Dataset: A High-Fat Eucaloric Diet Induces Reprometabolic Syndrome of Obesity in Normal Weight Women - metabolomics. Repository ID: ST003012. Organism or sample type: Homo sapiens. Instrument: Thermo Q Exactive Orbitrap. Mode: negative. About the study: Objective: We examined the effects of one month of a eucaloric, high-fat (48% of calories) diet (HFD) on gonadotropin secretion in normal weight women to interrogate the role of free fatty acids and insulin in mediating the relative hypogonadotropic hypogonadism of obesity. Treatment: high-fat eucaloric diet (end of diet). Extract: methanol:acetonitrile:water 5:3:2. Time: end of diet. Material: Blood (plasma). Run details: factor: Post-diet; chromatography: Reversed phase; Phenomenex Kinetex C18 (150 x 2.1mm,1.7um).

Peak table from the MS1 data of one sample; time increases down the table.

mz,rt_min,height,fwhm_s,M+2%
492.282,2.37,1.2e5,20,-
793.552,2.37,1.2e5,12,-
838.539,2.37,8.5e4,3,-
751.549,2.37,8.1e4,8,-
514.241,2.37,6.2e4,5,-
545.210,2.37,6.2e4,2,-
106.036,2.37,2.9e5,6,-
170.071,2.37,2.8e5,3,-
174.086,2.37,2.1e5,4,-
152.082,2.37,2.0e5,4,-
305.127,2.37,1.8e5,3,-
521.259,2.37,1.8e5,26,-
190.062,2.37,1.8e5,4,-
456.271,2.37,1.7e5,17,-
240.089,2.37,1.7e5,4,-
203.105,2.37,1.7e5,2,-
192.088,2.37,1.6e5,9,-
162.086,2.37,1.6e5,5,-
284.127,2.37,1.5e5,6,-
236.094,2.37,1.4e5,16,-
151.070,2.37,1.4e5,16,-
238.110,2.37,1.4e5,5,-
232.120,2.37,1.4e5,12,-
258.100,2.37,1.3e5,24,-
139.061,2.37,1.3e5,9,-
276.101,2.37,1.3e5,5,-
244.120,2.37,1.3e5,8,-
290.116,2.37,1.3e5,14,-
113.071,2.37,1.2e5,5,-
263.105,2.37,1.2e5,12,-
209.083,2.37,1.1e5,5,-
259.095,2.37,1.1e5,12,-
228.108,2.37,1.0e5,8,-
186.086,2.37,1.0e5,6,-
205.966,2.37,1.0e5,7,-
186.067,2.37,9.6e4,3,-
213.097,2.37,9.5e4,13,-
221.104,2.37,9.3e4,5,-
189.097,2.37,9.2e4,3,-
125.071,2.37,9.1e4,7,-
206.068,2.37,8.6e4,3,-
256.132,2.37,8.6e4,3,-
545.265,2.37,8.4e4,25,-
129.091,2.37,7.7e4,17,-
295.143,2.37,7.2e4,4,-
271.132,2.37,7.1e4,4,-
278.116,2.38,2.8e5,6,-
527.254,2.38,1.2e5,28,-
218.068,2.38,1.1e5,9,-
211.099,2.38,9.4e4,7,-
361.279,2.38,8.7e4,26,-
688.582,2.38,7.2e4,8,-
105.018,2.38,6.2e4,3,-
101.034,2.38,6.7e4,8,-
116.034,2.38,6.3e4,7,-
468.235,2.39,9.2e4,17,-
481.302,2.39,7.4e4,3,-
249.186,2.40,3.4e5,2,-
257.212,2.40,1.6e5,5,-
529.466,2.41,1.6e5,2,-
607.444,2.41,1.2e5,2,-
267.158,2.41,1.2e5,2,-
245.176,2.41,8.2e4,1,-
171.102,2.41,5.6e4,3,-
421.299,2.41,5.2e4,5,-
299.259,2.41,2.7e5,5,-
275.202,2.41,1.2e5,2,-
780.520,2.43,1.0e5,9,-
144.043,2.43,1.0e5,16,-
332.138,2.43,1.0e5,5,-
127.014,2.43,8.3e4,3,-
189.097,2.43,7.1e4,4,-
102.955,2.43,6.6e4,3,-
106.048,2.43,6.4e4,2,-
87.044,2.43,6.3e4,3,-
612.332,2.43,5.8e4,2,-
471.264,2.44,2.4e5,24,-
299.202,2.44,1.7e5,1,-
347.263,2.44,9.2e4,5,-
253.217,2.44,9.2e4,10,-
409.262,2.44,8.5e4,11,-
633.459,2.44,7.8e4,2,-
793.551,2.44,7.3e4,5,-
194.905,2.44,6.3e4,5,-
453.305,2.44,5.9e4,2,-
373.278,2.44,5.8e4,3,-
514.240,2.44,5.2e4,2,-
419.284,2.44,5.0e4,3,-
555.482,2.44,1.0e5,2,-
463.344,2.44,7.6e4,4,-
453.238,2.44,6.6e4,5,-
779.518,2.46,1.4e5,14,-
240.059,2.46,8.9e4,2,-
300.263,2.46,5.7e4,4,-
223.028,2.46,1.2e5,2,-
507.191,2.46,1.0e5,23,-
149.035,2.46,7.0e4,12,-
132.922,2.47,5.1e4,4,-
467.252,2.47,4.7e4,3,-
281.127,2.47,1.4e5,18,-
213.097,2.47,9.6e4,10,-
218.068,2.47,9.6e4,12,-
259.095,2.47,9.5e4,6,-
162.030,2.47,8.8e4,14,-
317.127,2.47,7.8e4,4,-
271.131,2.47,7.0e4,2,-
129.030,2.47,6.2e4,6,-
389.257,2.48,9.9e4,5,-
211.099,2.48,8.3e4,8,-
527.201,2.48,8.9e4,20,-
509.261,2.48,8.4e4,15,-
724.530,2.48,6.6e4,4,-
375.319,2.49,1.1e5,5,-
111.055,2.49,1.9e5,18,-
125.054,2.49,1.8e5,47,-
228.108,2.49,9.0e4,5,-
212.057,2.49,8.1e4,4,-
189.041,2.49,7.9e4,3,-
178.081,2.49,7.9e4,4,-
141.029,2.49,6.2e4,3,-
208.062,2.50,9.4e4,7,-
185.070,2.50,7.7e4,7,-
209.083,2.50,7.7e4,9,-
185.066,2.50,7.4e4,4,-
235.074,2.50,6.9e4,4,-
204.077,2.50,6.8e4,3,-
786.509,2.50,6.4e4,2,-
387.294,2.51,5.5e4,2,-
186.086,2.52,1.1e5,4,-
205.109,2.52,1.0e5,8,-
206.068,2.52,8.7e4,13,-
326.188,2.52,8.6e4,6,-
186.067,2.52,8.1e4,5,-
271.228,2.52,1.9e5,8,-
465.359,2.52,1.6e5,2,-
535.274,2.52,1.3e5,8,-
517.391,2.52,1.1e5,3,-
347.263,2.52,8.6e4,8,-
93.824,2.52,5.6e4,5,-
468.235,2.52,5.4e4,2,-
607.513,2.53,3.8e5,2,-
526.203,2.53,2.5e5,21,-
345.205,2.53,2.4e5,2,-
377.274,2.53,1.9e5,32,-
375.269,2.53,1.2e5,9,-
389.258,2.53,9.7e4,4,-
109.003,2.53,7.7e4,3,-
101.034,2.53,7.7e4,5,-
125.071,2.53,6.5e4,11,-
323.223,2.53,3.0e5,2,-
101.059,2.53,7.5e4,17,-
688.582,2.53,6.6e4,4,-
105.018,2.53,5.9e4,6,-
685.491,2.54,1.8e5,2,-
239.202,2.54,2.3e5,3,-
171.102,2.55,2.4e5,3,-
116.034,2.55,5.6e4,2,-
579.358,2.56,2.3e5,37,-
392.284,2.56,1.0e5,5,-
612.332,2.56,8.5e4,11,-
171.138,2.56,7.9e4,8,-
443.317,2.56,6.9e4,2,-
451.292,2.56,6.4e4,3,-
246.100,2.56,1.4e5,23,-
598.371,2.56,1.3e5,33,-
339.233,2.56,1.2e5,1,-
124.058,2.56,8.4e4,11,-
154.040,2.56,7.3e4,4,-
217.109,2.56,7.1e4,3,-
136.070,2.56,7.0e4,3,-
777.562,2.56,5.6e4,2,-
135.944,2.56,5.5e4,4,-
157.086,2.57,9.8e4,4,-
203.104,2.57,9.5e4,4,-
135.075,2.57,8.2e4,6,-
256.096,2.57,7.8e4,9,-
189.041,2.57,7.7e4,5,-
285.111,2.57,7.4e4,2,-
373.278,2.57,7.3e4,13,-
273.111,2.57,6.4e4,3,-
311.296,2.58,1.3e5,4,-
221.104,2.58,8.1e4,8,-
188.082,2.58,8.0e4,3,-
235.074,2.58,7.4e4,3,-
214.084,2.58,6.7e4,2,-
176.065,2.58,6.3e4,3,-
186.041,2.58,6.2e4,2,-
319.143,2.59,1.2e5,2,-
240.089,2.59,9.9e4,4,-
208.062,2.59,9.3e4,2,-
244.120,2.59,7.5e4,5,-
118.003,2.59,7.2e4,4,-
185.066,2.59,6.9e4,3,-
112.998,2.59,6.1e4,2,-
375.319,2.59,1.3e5,7,-
399.275,2.59,1.2e5,2,-
265.218,2.59,1.1e5,2,-
473.385,2.59,9.6e4,15,-
481.303,2.59,8.0e4,13,-
831.677,2.59,7.0e4,2,-
